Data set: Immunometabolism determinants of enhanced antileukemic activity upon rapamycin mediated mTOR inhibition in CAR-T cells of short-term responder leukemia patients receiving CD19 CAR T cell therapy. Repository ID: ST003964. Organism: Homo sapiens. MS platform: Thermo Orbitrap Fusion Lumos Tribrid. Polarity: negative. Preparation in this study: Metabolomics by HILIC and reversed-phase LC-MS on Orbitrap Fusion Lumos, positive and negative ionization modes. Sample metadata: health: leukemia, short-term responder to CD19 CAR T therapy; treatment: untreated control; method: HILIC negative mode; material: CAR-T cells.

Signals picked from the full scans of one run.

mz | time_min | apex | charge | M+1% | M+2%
278.987 | 4.40 | 4.7e4 | - | - | -
160.936 | 4.41 | 5.3e5 | - | - | -
93.009 | 4.41 | 5.0e5 | - | - | -
163.018 | 4.41 | 3.1e5 | - | - | -
198.954 | 4.41 | 6.0e4 | - | - | -
136.007 | 4.42 | 1.7e5 | - | - | -
112.004 | 4.42 | 5.3e4 | - | - | -
351.221 | 4.44 | 4.7e4 | - | - | -
238.913 | 4.45 | 9.2e4 | - | - | -
172.098 | 4.45 | 5.5e4 | - | - | -
180.038 | 4.46 | 8.9e4 | - | - | -
119.947 | 4.47 | 6.8e4 | - | - | -
214.145 | 4.47 | 4.4e4 | - | - | -
115.040 | 4.48 | 4.8e5 | - | - | -
207.953 | 4.48 | 9.0e4 | - | - | -
239.067 | 4.49 | 7.4e4 | - | - | -
290.176 | 4.53 | 9.7e4 | - | - | -
114.921 | 4.53 | 4.5e4 | - | - | -
222.901 | 4.54 | 1.3e5 | - | - | -
299.187 | 4.54 | 4.2e4 | - | - | -
161.936 | 4.55 | 8.0e4 | - | - | -
311.223 | 4.56 | 4.2e4 | - | - | -
112.989 | 4.58 | 1.5e5 | - | - | -
256.961 | 4.58 | 8.9e4 | - | - | -
114.920 | 4.60 | 6.0e4 | - | - | -
115.026 | 4.61 | 4.4e4 | - | - | -
138.988 | 4.62 | 7.8e4 | - | - | -
283.192 | 4.62 | 4.8e4 | - | - | -
327.191 | 4.62 | 4.4e4 | - | - | -
112.990 | 4.64 | 1.1e5 | - | - | -
260.071 | 4.64 | 1.1e5 | - | - | -
137.036 | 4.65 | 6.9e4 | - | - | -
183.004 | 4.67 | 5.5e4 | - | - | -
288.024 | 4.67 | 4.2e4 | - | - | -
158.947 | 4.70 | 6.6e4 | - | - | -
292.061 | 4.70 | 6.3e4 | - | - | -
116.035 | 4.70 | 5.0e4 | - | - | -
112.992 | 4.71 | 9.0e4 | - | - | -
158.942 | 4.71 | 7.5e4 | - | - | -
291.935 | 4.71 | 5.3e4 | - | - | -
121.030 | 4.72 | 4.8e5 | - | - | -
112.990 | 4.72 | 1.1e5 | - | - | -
173.004 | 4.73 | 4.8e4 | - | - | -
115.040 | 4.74 | 4.7e5 | - | - | -
288.010 | 4.74 | 1.0e5 | - | - | -
113.994 | 4.74 | 8.1e4 | - | - | -
152.043 | 4.74 | 4.1e4 | - | - | -
283.246 | 4.77 | 4.2e4 | - | - | -
116.934 | 4.79 | 1.2e5 | - | - | -
121.030 | 4.80 | 4.5e5 | - | - | -
112.990 | 4.80 | 1.2e5 | - | - | -
148.040 | 4.82 | 9.9e4 | - | - | -
287.970 | 4.82 | 5.6e4 | - | - | -
315.075 | 4.82 | 5.5e4 | - | - | -
136.040 | 4.85 | 5.2e4 | - | - | -
288.024 | 4.85 | 5.2e4 | - | - | -
159.077 | 4.85 | 5.0e4 | - | - | -
122.970 | 4.88 | 1.0e5 | - | - | -
149.987 | 4.88 | 9.2e4 | - | - | -
117.056 | 4.89 | 3.5e5 | - | - | -
112.989 | 4.89 | 1.2e5 | - | - | -
122.089 | 4.89 | 4.2e4 | - | - | -
146.025 | 4.90 | 7.5e4 | - | - | -
222.077 | 4.90 | 4.3e4 | - | - | -
114.921 | 4.91 | 5.2e4 | - | - | -
112.982 | 4.92 | 9.2e4 | - | - | -
112.981 | 4.94 | 9.1e4 | - | - | -
213.186 | 4.94 | 4.3e4 | - | - | -
398.034 | 4.95 | 6.3e4 | - | - | -
112.989 | 4.99 | 1.2e5 | - | - | -
112.991 | 4.99 | 9.9e4 | - | - | -
115.040 | 5.00 | 4.6e5 | - | - | -
229.989 | 5.00 | 5.9e4 | - | - | -
121.051 | 5.02 | 4.9e5 | 1 | 6 | -
112.990 | 5.02 | 1.2e5 | - | - | -
157.027 | 5.02 | 6.0e4 | - | - | -
74.991 | 5.02 | 4.9e4 | - | - | -
287.970 | 5.05 | 6.3e4 | - | - | -
149.024 | 5.05 | 6.0e4 | - | - | -
122.971 | 5.06 | 1.0e5 | - | - | -
182.075 | 5.06 | 7.0e4 | - | - | -
114.921 | 5.08 | 4.4e4 | - | - | -
158.947 | 5.11 | 6.1e4 | - | - | -
122.088 | 5.11 | 4.2e4 | - | - | -
288.024 | 5.12 | 4.5e4 | - | - | -
87.009 | 5.12 | 5.4e5 | 1 | 7 | -
112.993 | 5.12 | 4.6e4 | - | - | -
247.843 | 5.13 | 4.2e4 | - | - | -
122.980 | 5.16 | 2.1e5 | - | - | -
112.990 | 5.16 | 1.6e5 | - | - | -
288.010 | 5.16 | 9.7e4 | - | - | -
122.088 | 5.16 | 6.5e4 | - | - | -
114.920 | 5.16 | 5.4e4 | - | - | -
134.061 | 5.17 | 1.2e5 | - | - | -
120.057 | 5.21 | 1.0e5 | - | - | -
774.546 | 5.24 | 1.8e5 | 1 | 50 | -
772.530 | 5.25 | 1.0e5 | 1 | 55 | -
81.953 | 5.25 | 5.7e4 | - | - | -
116.934 | 5.27 | 9.9e4 | - | - | -
114.921 | 5.28 | 4.7e4 | - | - | -
